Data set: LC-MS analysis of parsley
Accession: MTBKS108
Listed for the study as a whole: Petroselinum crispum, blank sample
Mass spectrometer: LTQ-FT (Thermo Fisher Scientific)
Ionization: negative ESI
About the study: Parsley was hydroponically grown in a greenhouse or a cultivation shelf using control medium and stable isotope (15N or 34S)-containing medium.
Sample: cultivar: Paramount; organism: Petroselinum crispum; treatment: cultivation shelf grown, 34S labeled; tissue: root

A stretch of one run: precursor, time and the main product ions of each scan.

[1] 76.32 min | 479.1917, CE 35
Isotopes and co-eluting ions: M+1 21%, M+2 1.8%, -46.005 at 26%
No. mass/charge height
1 174.9704 100
2 432.5307 22
3 433.2843 13
4 289.2822 4
5 430.4973 3
6 329.2890 3
7 372.7645 2
8 370.7487 2

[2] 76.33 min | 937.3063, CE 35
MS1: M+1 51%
No. mass/charge height
1 625.2873 100
2 817.2010 50
3 773.2221 32
4 745.3018 14
5 461.2750 13
6 679.2511 11
7 623.2906 8
8 653.1497 7
9 581.2361 5
10 639.3323 5
11 611.4206 5
12 799.2904 3
13 609.3391 3
14 798.3513 3
15 505.1865 2

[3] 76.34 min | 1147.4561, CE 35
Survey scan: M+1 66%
No. mass/charge height
1 993.2135 100
2 871.5624 63
3 1084.9229 51
4 1015.3632 37
5 1009.3770 35
6 808.6124 35
7 1008.6453 33
8 975.3379 32
9 781.2343 31
10 995.2986 24
11 1119.5526 19
12 1027.4451 17
13 678.8842 14
14 873.5350 12
15 1111.4341 12
16 937.5544 10
17 518.3380 10
18 1085.9656 9
19 961.8833 9
20 957.0905 9
21 653.0140 8
22 533.6221 8

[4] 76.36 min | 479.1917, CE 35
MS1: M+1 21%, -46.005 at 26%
No. mass/charge height
1 175.0152 100
2 433.0245 21
3 432.1479 11
4 289.1442 6
5 371.2517 4
6 427.3166 3
7 234.9617 3
8 415.0140 3
9 191.1451 2

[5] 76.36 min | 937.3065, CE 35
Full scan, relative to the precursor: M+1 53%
No. mass/charge height
1 625.2643 100
2 817.1599 53
3 773.3516 35
4 745.3125 20
5 679.3622 14
6 461.3150 14
7 623.2433 6
8 653.1142 6
9 611.2772 5
10 639.2725 5
11 581.2203 5
12 772.7502 4
13 609.2760 4
14 798.2174 3
15 799.3000 3

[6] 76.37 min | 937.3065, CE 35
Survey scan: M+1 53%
No. mass/charge height
1 626.2728 100
2 818.2421 66
3 625.2972 47
4 627.3461 42
5 774.3554 33
6 819.2213 30
7 775.3737 16
8 462.3156 14
9 817.2962 14
10 746.2815 14
11 680.3087 13
12 461.1853 13
13 773.4434 12
14 624.3372 10
15 640.3792 8
16 654.1998 7
17 747.3066 7
18 745.3160 6
19 681.3374 6
20 612.2511 6
21 679.3163 6
22 623.4434 5

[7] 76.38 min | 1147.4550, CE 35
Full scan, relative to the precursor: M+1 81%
No. mass/charge height
1 1129.4961 100
2 1132.2771 70
3 919.7485 65
4 813.4332 53
5 1048.1650 50
6 769.6091 49
7 1127.1816 47
8 913.3793 45
9 921.6351 43
10 833.2971 40
11 1009.5977 39
12 1018.3462 35
13 869.5101 34
14 772.8024 33
15 999.5157 32
16 1027.5149 28
17 937.4954 25
18 743.2903 24
19 679.6626 24
20 938.1836 21
21 965.3845 17
22 849.7190 16

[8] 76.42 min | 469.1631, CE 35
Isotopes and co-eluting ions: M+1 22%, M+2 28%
No. mass/charge height
1 174.9733 100
2 175.9898 14
3 177.0728 4
4 289.3157 4
5 329.2574 3

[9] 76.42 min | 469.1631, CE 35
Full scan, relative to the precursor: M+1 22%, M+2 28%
No. mass/charge height
1 174.9461 100
2 175.9955 14
3 329.3007 2
4 330.3716 2
5 372.9503 2

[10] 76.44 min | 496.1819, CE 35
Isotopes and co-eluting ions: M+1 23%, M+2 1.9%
No. mass/charge height
1 175.0484 100
2 289.3465 10
3 175.9937 4
4 373.0350 4
5 415.3169 3
6 237.8364 3
7 433.1626 2
8 461.1838 2

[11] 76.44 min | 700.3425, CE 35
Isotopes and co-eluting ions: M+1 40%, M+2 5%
No. mass/charge height
1 272.0685 100
2 427.3599 83
3 254.1040 68
4 308.1844 46
5 682.1949 33
6 273.1608 16
7 210.1232 11
8 571.3337 10
9 509.5997 8
10 409.3951 5
11 664.4409 5
12 678.1149 4
13 449.3257 3
14 261.9666 3
15 255.0751 3
16 425.4024 3
17 339.2833 3
18 669.3572 3
19 360.1628 3
20 448.5444 2
21 535.2990 2
22 656.5316 2

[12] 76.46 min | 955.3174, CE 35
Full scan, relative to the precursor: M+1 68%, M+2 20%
No. mass/charge height
1 803.3659 100
2 835.2032 37
3 491.2948 23
4 773.2839 18
5 463.3026 16
6 683.2681 15
7 817.2455 13
8 653.1414 6
9 816.1803 5
10 679.3831 4
11 790.4267 4
12 643.1097 4
13 712.3898 4
14 545.1948 4
15 937.3775 3
16 462.6832 3
17 791.4138 3

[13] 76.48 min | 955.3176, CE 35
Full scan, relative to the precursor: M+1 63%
No. mass/charge height
1 803.3418 100
2 835.2275 52
3 491.3066 28
4 463.2573 25
5 773.1866 20
6 683.1468 15
7 817.3217 10
8 816.2275 7
9 545.1476 5
10 937.2517 3
11 815.1227 3
12 606.3401 3
13 299.2433 3
14 790.9935 2

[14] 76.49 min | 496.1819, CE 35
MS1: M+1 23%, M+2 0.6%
No. mass/charge height
1 175.0703 100
2 176.0398 7
3 311.2661 5
4 478.5439 3
5 482.2493 3
6 347.1643 3
7 289.2892 3
8 415.0367 2
9 417.4015 2

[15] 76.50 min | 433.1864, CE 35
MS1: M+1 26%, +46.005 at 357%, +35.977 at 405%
No. mass/charge height
1 389.3797 100
2 401.1898 61
3 357.2821 52
4 415.3264 49
5 387.2516 44
6 329.3824 29
7 371.3448 28
8 341.2115 28
9 315.2208 23
10 373.1653 22
11 153.0155 22
12 397.2281 18
13 269.8675 16
14 289.2466 15
15 285.2874 15
16 176.9957 14
17 358.2884 13
18 174.0457 13
19 405.3927 13
20 137.1024 12
21 233.0693 12
22 418.0226 11

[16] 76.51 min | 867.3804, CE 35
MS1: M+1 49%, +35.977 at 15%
No. mass/charge height
1 848.4644 100
2 844.9726 83
3 609.3637 68
4 703.7285 66
5 607.3737 60
6 782.6166 57
7 398.1516 55
8 803.3286 53
9 839.4611 52
10 306.8471 43
11 313.2481 41
12 705.7408 33
13 849.3750 30
14 767.2482 28
15 563.1211 27
16 820.2783 26
17 728.8659 25
18 730.0454 22
19 831.2587 21
20 763.2301 20
21 799.3154 19
22 744.6048 18

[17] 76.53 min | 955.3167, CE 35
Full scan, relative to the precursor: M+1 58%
No. mass/charge height
1 803.2857 100
2 835.2929 38
3 491.2197 27
4 463.1069 17
5 683.2925 16
6 773.2669 15
7 816.3093 13
8 817.2734 9
9 545.3550 5
10 653.2814 3
11 937.3116 3
12 643.0703 3
13 679.3937 3
14 677.8966 2

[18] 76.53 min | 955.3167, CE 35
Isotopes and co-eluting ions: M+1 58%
No. mass/charge height
1 804.2628 100
2 836.2752 57
3 803.2779 41
4 463.1008 30
5 491.2119 28
6 835.2307 22
7 492.2407 18
8 774.3144 17
9 683.3865 16
10 684.4179 11
11 464.1121 11
12 773.1596 7
13 938.4017 6
14 818.4050 5
15 654.2366 5
16 371.1791 4
17 682.2414 3
18 299.0216 3
19 679.8281 3
20 817.7222 3
21 652.9666 3
22 910.0401 2

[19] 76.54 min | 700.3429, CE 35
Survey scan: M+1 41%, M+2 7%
No. mass/charge height
1 272.1132 100
2 427.4153 80
3 254.0018 65
4 308.2389 54
5 682.3560 25
6 571.3994 21
7 502.4299 10
8 656.3495 9
9 210.1476 9
10 273.1989 7
11 422.2968 7
12 578.2392 6
13 290.3099 6
14 255.0522 6
15 445.0233 6
16 566.0454 5
17 525.3177 5
18 336.9227 5
19 517.5618 4
20 562.0877 4
21 421.2092 3
22 309.0211 3

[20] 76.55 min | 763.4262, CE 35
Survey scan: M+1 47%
No. mass/charge height
1 483.4619 100
2 551.4484 40
3 455.5310 39
4 613.5566 26
5 537.5172 23
6 549.4938 23
7 701.5930 22
8 569.6027 18
9 595.4769 18
10 511.6594 10
11 523.3547 7
12 453.4002 6
13 571.2459 5
14 535.5549 3
15 513.5171 3
16 631.4951 3
17 624.2161 3
18 567.5145 2
19 716.7916 2

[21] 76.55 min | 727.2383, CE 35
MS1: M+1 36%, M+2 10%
No. mass/charge height
1 501.2795 100
2 551.2661 74
3 368.2731 21
4 395.3103 17
5 683.5380 16
6 353.2270 16
7 682.9324 16
8 519.3828 16
9 515.1807 14
10 351.2031 14
11 533.3210 12
12 397.4194 12
13 339.2973 11
14 367.2816 11
15 489.4758 10
16 356.7773 9
17 548.1823 9
18 709.2291 8
19 589.2055 8
20 502.7858 8
21 624.7770 7
22 341.2370 7

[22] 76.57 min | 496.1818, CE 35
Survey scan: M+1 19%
No. mass/charge height
1 175.0311 100
2 329.3026 9
3 289.3412 9
4 372.9845 8
5 450.2378 7
6 477.7010 5
7 451.0742 5
8 457.4860 3
9 416.9715 3
10 309.1441 3
11 433.3239 3
12 479.2259 3
13 452.3567 3
14 365.0414 2
15 385.3819 2
16 311.1953 2
17 371.3901 2
18 464.2852 2

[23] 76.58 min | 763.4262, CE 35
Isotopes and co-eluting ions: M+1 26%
No. mass/charge height
1 483.5343 100
2 455.4887 54
3 551.6199 35
4 549.4420 33
5 537.4858 31
6 701.5855 26
7 569.5627 24
8 613.5273 14
9 595.5417 13
10 523.2784 7
11 631.3642 5
12 625.2281 4
13 511.5283 3
14 513.6139 2
15 535.6166 2

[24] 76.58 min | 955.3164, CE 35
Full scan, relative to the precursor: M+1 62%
No. mass/charge height
1 803.3087 100
2 804.3101 86
3 836.2805 46
4 835.2307 42
5 491.2226 40
6 463.2023 31
7 774.3047 25
8 773.2801 18
9 464.3043 15
10 683.1805 15
11 492.2640 13
12 817.3041 10
13 818.2511 8
14 684.1306 8
15 938.2846 7
16 545.2728 7
17 653.2800 6
18 679.3616 4
19 271.0351 3
20 643.2062 3
21 654.2498 3
22 371.2045 3

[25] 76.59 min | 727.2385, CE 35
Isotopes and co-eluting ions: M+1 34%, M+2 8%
No. mass/charge height
1 501.2979 100
2 551.3055 95
3 533.1458 27
4 395.2122 25
5 683.2475 18
6 682.3670 18
7 519.1335 18
8 680.1153 14
9 708.3572 12
10 368.0143 12
11 339.2152 11
12 381.3015 11
13 341.3564 10
14 371.3236 10
15 537.4472 9
16 612.6747 9
17 311.2331 8
18 409.3919 7
19 355.7521 7
20 709.4407 7
21 448.3372 6
22 672.9992 6

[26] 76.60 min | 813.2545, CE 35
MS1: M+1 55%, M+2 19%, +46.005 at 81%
No. mass/charge height
1 675.2667 100
2 767.3065 4
3 769.3442 3

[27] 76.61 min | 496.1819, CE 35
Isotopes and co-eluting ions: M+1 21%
No. mass/charge height
1 175.0259 100
2 452.5266 11
3 329.4025 8
4 371.4112 8
5 289.2827 8
6 435.3458 6
7 372.9185 6
8 450.2046 6
9 467.0185 5
10 463.2436 4
11 315.3416 4
12 433.3587 4
13 407.2995 3
14 459.1443 3
15 477.3528 3
16 415.4160 3
17 478.1426 3
18 484.2315 2
19 428.2278 2
20 267.1245 2

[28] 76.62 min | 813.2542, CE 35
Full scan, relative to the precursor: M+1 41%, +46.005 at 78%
No. mass/charge height
1 675.3399 100

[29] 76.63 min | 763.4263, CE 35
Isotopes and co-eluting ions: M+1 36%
No. mass/charge height
1 483.5097 100
2 455.4685 34
3 551.4702 34
4 569.4385 24
5 701.5024 23
6 549.5217 23
7 613.3773 20
8 595.4583 15
9 537.5184 12
10 625.3253 10
11 523.5211 8
12 511.7540 6
13 453.5483 5
14 624.6362 4
15 631.6534 3
16 513.6015 3
17 745.4822 2
18 571.5940 2
19 575.4017 2

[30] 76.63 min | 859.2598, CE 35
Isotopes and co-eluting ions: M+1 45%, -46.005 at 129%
No. mass/charge height
1 799.4636 100
2 821.5866 88
3 852.7462 81
4 814.5463 74
5 505.4645 67
6 676.1072 58
7 459.1353 54
8 769.1771 54
9 815.4274 52
10 521.6273 51
11 567.9683 49
12 841.4614 43
13 496.1854 42
14 813.1602 41
15 840.5651 37
16 586.6928 33
17 664.9818 31
18 740.1569 30
19 441.4041 30
20 396.3481 28
21 794.4294 27
22 373.1705 25

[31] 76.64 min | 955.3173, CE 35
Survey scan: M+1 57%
No. mass/charge height
1 804.3122 100
2 836.2834 57
3 803.4304 47
4 835.2706 37
5 491.1232 28
6 464.1198 21
7 774.2982 19
8 492.2089 17
9 463.0378 17
10 773.3021 14
11 684.3073 14
12 818.2350 12
13 683.3073 11
14 817.3456 8
15 545.2715 7
16 654.2070 6
17 879.8691 5
18 653.0939 5
19 937.8478 4
20 448.2030 4
21 792.2571 4
22 570.4720 4

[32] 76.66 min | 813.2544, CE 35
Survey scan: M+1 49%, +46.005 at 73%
No. mass/charge height
1 675.3116 100

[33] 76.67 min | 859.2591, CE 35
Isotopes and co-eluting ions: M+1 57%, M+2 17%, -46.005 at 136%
No. mass/charge height
1 814.2983 100
2 812.7280 40
3 451.3709 37
4 762.4963 31
5 840.2818 29
6 840.9767 27
7 735.5662 22
8 721.1981 16
9 769.0391 15
10 651.2138 15
11 799.0594 13
12 521.5074 12
13 843.1478 11
14 815.3378 10
15 515.2512 10
16 272.0855 9
17 758.7993 9
18 785.2675 8
19 680.9506 8
20 353.1816 8
21 514.3468 7
22 795.1420 7

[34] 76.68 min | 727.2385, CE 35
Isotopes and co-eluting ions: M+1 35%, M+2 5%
No. mass/charge height
1 551.1674 100
2 501.1147 69
3 683.4512 27
4 708.6167 27
5 395.1549 24
6 533.3256 17
7 368.2014 15
8 537.4706 13
9 353.2722 12
10 515.1862 11
11 682.0908 10
12 256.1848 9
13 709.5121 9
14 371.4135 8
15 381.1661 7
16 519.2906 7
17 546.9456 7
18 518.5386 7
19 647.3560 6
20 341.2226 6
21 322.3078 6
22 293.2852 6

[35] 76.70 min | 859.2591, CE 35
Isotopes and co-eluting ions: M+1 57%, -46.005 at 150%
No. mass/charge height
1 741.2072 100
2 780.0226 93
3 727.6984 89
4 774.5891 78
5 812.3446 77
6 567.9459 76
7 727.0737 69
8 384.8540 58
9 528.1900 49
10 841.5897 49
11 308.1366 45
12 839.0275 44
13 798.1461 42
14 547.2218 35
15 665.0605 33
16 586.4175 31
17 814.6581 30
18 325.1803 29
19 705.2242 28
20 585.8089 26
21 823.6310 25
22 769.3607 24

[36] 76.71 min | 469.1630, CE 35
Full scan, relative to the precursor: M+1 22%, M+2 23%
No. mass/charge height
1 175.0399 100
2 329.3934 7
3 451.2798 4
4 450.3944 3
5 432.8264 2
6 425.0506 2
7 373.1727 2

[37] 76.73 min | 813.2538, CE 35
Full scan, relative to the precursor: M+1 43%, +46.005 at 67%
No. mass/charge height
1 676.3829 100
2 675.3394 69

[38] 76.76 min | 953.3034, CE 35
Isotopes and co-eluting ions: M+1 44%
No. mass/charge height
1 815.3884 100
2 677.1968 5
3 817.1849 4
4 503.3453 3
5 801.2495 3
6 868.9190 2

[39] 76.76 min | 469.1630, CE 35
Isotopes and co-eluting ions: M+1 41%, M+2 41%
No. mass/charge height
1 174.9647 100
2 329.2830 7
3 424.7884 5
4 450.4980 5
5 451.4155 4
6 433.2654 3
7 373.1320 2
8 449.8777 2
9 405.2512 2

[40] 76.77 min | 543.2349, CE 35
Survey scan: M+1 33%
No. mass/charge height
1 355.3423 100
2 399.2689 73
3 270.2308 59
4 381.3424 41
5 437.3377 23
6 298.3063 14
7 443.3505 12
8 439.3835 10
9 499.2850 8
10 354.7020 7
11 272.1831 7
12 425.1474 6
13 397.3026 5
14 310.2903 5
15 201.2243 5
16 285.2471 4
17 363.2380 3
18 414.3212 3
19 286.3389 3
20 308.2686 3
21 184.0083 3
22 294.2507 3

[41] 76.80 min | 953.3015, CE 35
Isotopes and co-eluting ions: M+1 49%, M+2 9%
No. mass/charge height
1 815.3616 100
2 817.2008 4
3 503.3194 4
4 799.6520 3

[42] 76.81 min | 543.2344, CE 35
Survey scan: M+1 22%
No. mass/charge height
1 355.3834 100
2 399.3294 47
3 381.3269 42
4 499.3546 19
5 298.2872 16
6 443.1984 15
7 437.3916 10
8 439.3354 9
9 398.7060 8
10 338.1313 7
11 312.2974 7
12 320.3149 6
13 425.1799 5
14 286.1591 5
15 497.2161 5
16 397.3062 5
17 407.2075 4
18 498.0105 4
19 307.3134 4
20 201.1446 4
21 272.2831 3
22 525.2994 3

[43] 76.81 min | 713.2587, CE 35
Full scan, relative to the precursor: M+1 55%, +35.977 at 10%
No. mass/charge height
1 537.3174 100
2 505.2471 69
3 519.3379 36
4 369.3970 21
5 698.3276 14
6 669.2856 9
7 523.1536 7
8 383.3436 6
9 297.1162 6
10 506.2487 5
11 439.1627 5
12 460.5201 4
13 311.1754 4
14 368.7903 4
15 551.3846 3
16 538.4406 3
17 625.3727 3
18 555.4526 3
19 690.2839 2
20 380.3472 2
21 699.5131 2

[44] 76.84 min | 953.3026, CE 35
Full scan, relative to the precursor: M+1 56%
No. mass/charge height
1 815.2736 100
2 679.2919 4
3 817.1306 3
4 799.4562 3
5 797.2333 2
6 935.1826 2

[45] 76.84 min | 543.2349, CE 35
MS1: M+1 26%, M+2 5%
No. mass/charge height
1 355.2527 100
2 399.3366 39
3 270.1418 32
4 381.2647 31
5 298.1947 15
6 437.3021 11
7 443.3259 9
8 338.3635 8
9 439.3694 7
10 499.1628 6
11 425.1367 6
12 334.3101 5
13 364.3385 4
14 272.2609 4
15 526.0438 4
16 310.1222 3
17 395.1472 3
18 350.2844 3
19 383.2823 3
20 397.4210 3
21 363.2330 3
22 496.7643 3

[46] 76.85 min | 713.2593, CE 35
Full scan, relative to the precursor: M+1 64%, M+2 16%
No. mass/charge height
1 505.2822 100
2 537.2612 98
3 369.2054 36
4 519.3762 35
5 538.4797 13
6 698.2568 13
7 383.3176 9
8 551.6107 7
9 311.2798 6
10 591.4375 6
11 343.2586 5
12 666.9470 5
13 592.7006 5
14 597.8882 4
15 522.3262 4
16 523.3226 3
17 624.7193 3
18 634.3870 3
19 459.3699 3
20 574.5668 2
21 681.7092 2
22 694.5308 2

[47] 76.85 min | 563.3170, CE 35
No. mass/charge height
1 269.0491 100
2 503.2097 77
3 431.2180 18
4 270.0622 4
5 311.1175 3
6 432.1913 2
7 517.0544 2
8 443.1320 2

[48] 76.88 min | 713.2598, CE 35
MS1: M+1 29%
No. mass/charge height
1 537.3044 100
2 505.2266 78
3 519.3516 18
4 383.3236 14
5 369.3275 14
6 207.1211 8
7 506.1318 8
8 698.3150 8
9 695.4022 8
10 621.8212 6
11 594.1245 6
12 523.4486 6
13 538.3399 6
14 669.5712 5
15 490.2949 5
16 684.7340 5
17 667.5609 5
18 565.0618 4
19 460.3920 4
20 546.2742 3
21 552.3876 3
22 531.3634 3

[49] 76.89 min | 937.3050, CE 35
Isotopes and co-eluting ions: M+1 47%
No. mass/charge height
1 625.2748 100
2 817.1658 51
3 773.2598 41
4 799.4117 27
5 679.3751 16
6 745.3049 14
7 461.2059 14
8 635.3203 7
9 623.2705 6
10 653.4830 4
11 313.1696 4
12 807.8137 4
13 609.3048 4
14 417.2242 4
15 367.1693 3
16 797.2065 3
17 771.2444 3
18 487.2838 3
19 921.0732 3
20 488.0255 3
21 639.0775 3
22 919.0167 3

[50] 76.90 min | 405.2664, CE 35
No. mass/charge height
1 387.2799 100
2 355.3521 37
3 312.2339 10
4 373.2862 8
5 359.2003 7
6 328.3162 5
7 360.2174 4
8 330.3260 3
9 345.3689 2
10 341.3989 2

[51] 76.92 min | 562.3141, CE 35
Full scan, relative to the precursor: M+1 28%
No. mass/charge height
1 269.0404 100
2 503.3993 66
3 431.1314 17
4 443.1970 6
5 270.0757 5
6 432.2130 4
7 502.1684 3
8 311.1449 3
9 413.1373 2

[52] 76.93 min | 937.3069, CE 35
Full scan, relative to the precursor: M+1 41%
No. mass/charge height
1 625.2554 100
2 817.2368 44
3 773.2722 39
4 799.4395 28
5 679.3223 22
6 745.1186 16
7 461.3126 10
8 609.2238 8
9 623.2903 6
10 653.0844 6
11 581.2345 5
12 808.1288 4
13 919.6620 4
14 798.2092 4
15 611.4279 4
16 639.3028 3
17 867.9903 3
18 697.2254 3
19 893.5002 3
20 730.7565 2
21 785.4879 2

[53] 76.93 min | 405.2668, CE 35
No. mass/charge height
1 387.2728 100
2 355.2752 30
3 312.2424 12
4 373.2843 7
5 359.1912 5
6 328.2427 5
7 360.3214 3
8 330.3748 3
9 345.2746 2

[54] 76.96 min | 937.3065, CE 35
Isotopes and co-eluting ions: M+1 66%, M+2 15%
No. mass/charge height
1 625.2116 100
2 817.3287 48
3 773.2704 46
4 679.3347 32
5 798.7316 25
6 653.1141 17
7 745.3388 16
8 461.2757 14
9 799.4606 11
10 816.7114 10
11 609.2658 9
12 611.5101 5
13 623.1949 5
14 893.2159 4
15 647.4319 4
16 635.0712 4
17 920.2391 4
18 855.3133 4
19 639.2359 3
20 868.4063 3
21 577.3714 3
22 877.5826 3

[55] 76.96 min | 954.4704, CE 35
No. mass/charge height
1 816.4202 100
2 815.6149 41
3 800.4283 33
4 790.4052 14
5 910.5526 13
6 884.9039 10
7 566.2711 9
8 833.5729 8
9 809.6857 7
10 308.3400 7
11 834.3668 6
12 772.0389 6
13 885.7971 6
14 651.2009 5
15 671.6750 5
16 696.3006 4
17 681.5974 4
18 514.0425 4
19 755.3920 4
20 694.3372 4
21 799.3354 3
22 866.7429 3

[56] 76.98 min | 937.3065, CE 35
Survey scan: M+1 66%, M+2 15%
No. mass/charge height
1 626.3497 100
2 625.3772 70
3 818.2991 70
4 746.1613 31
5 774.1996 30
6 800.3781 26
7 679.5067 18
8 745.2521 15
9 623.2997 15
10 680.4138 14
11 636.2479 13
12 653.4040 12
13 920.1381 12
14 773.4355 11
15 462.2853 11
16 609.3919 10
17 639.2370 10
18 624.2653 9
19 817.0095 9
20 877.4446 8
21 582.2947 8
22 461.3071 8

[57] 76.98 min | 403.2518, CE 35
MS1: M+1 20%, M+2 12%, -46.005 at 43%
No. mass/charge height
1 357.2085 100
2 339.3107 41
3 359.3092 29
4 385.2741 21
5 315.3035 7
6 273.1583 5
7 319.1492 5
8 367.1704 5
9 374.8709 4
10 386.1531 3
11 277.3300 3
12 274.2903 3
13 251.2012 3
14 316.2479 2
15 247.1422 2
16 303.0260 2

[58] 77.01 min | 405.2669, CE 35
No. mass/charge height
1 387.2725 100
2 355.3612 34
3 312.3015 12
4 373.2694 8
5 359.2388 7
6 328.2270 6
7 345.3139 3
8 360.3198 3

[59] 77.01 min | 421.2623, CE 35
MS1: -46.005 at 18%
No. mass/charge height
1 357.2651 100
2 375.2318 37
3 389.3897 32
4 325.3955 23
5 402.8352 22
6 343.3524 17
7 378.0217 15
8 405.2067 13
9 321.7572 12
10 374.4071 11
11 395.8352 11
12 204.8743 10
13 357.9865 9
14 319.0871 8
15 278.2709 7
16 241.1100 7
17 272.9181 6
18 416.0105 6
19 353.4316 6
20 341.4109 6
21 303.0281 5
22 377.1635 5

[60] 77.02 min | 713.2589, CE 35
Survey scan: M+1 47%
No. mass/charge height
1 505.3450 100
2 537.4039 93
3 506.4543 53
4 538.3812 33
5 523.2183 25
6 519.3922 22
7 369.3242 19
8 699.3215 10
9 524.2788 9
10 311.2144 8
11 370.4059 8
12 461.5402 6
13 668.1542 6
14 520.4064 6
15 383.1940 6
16 325.1237 5
17 695.9101 4
18 397.3153 4
19 698.1417 4
20 382.2760 4
21 675.3297 3
22 652.6185 3
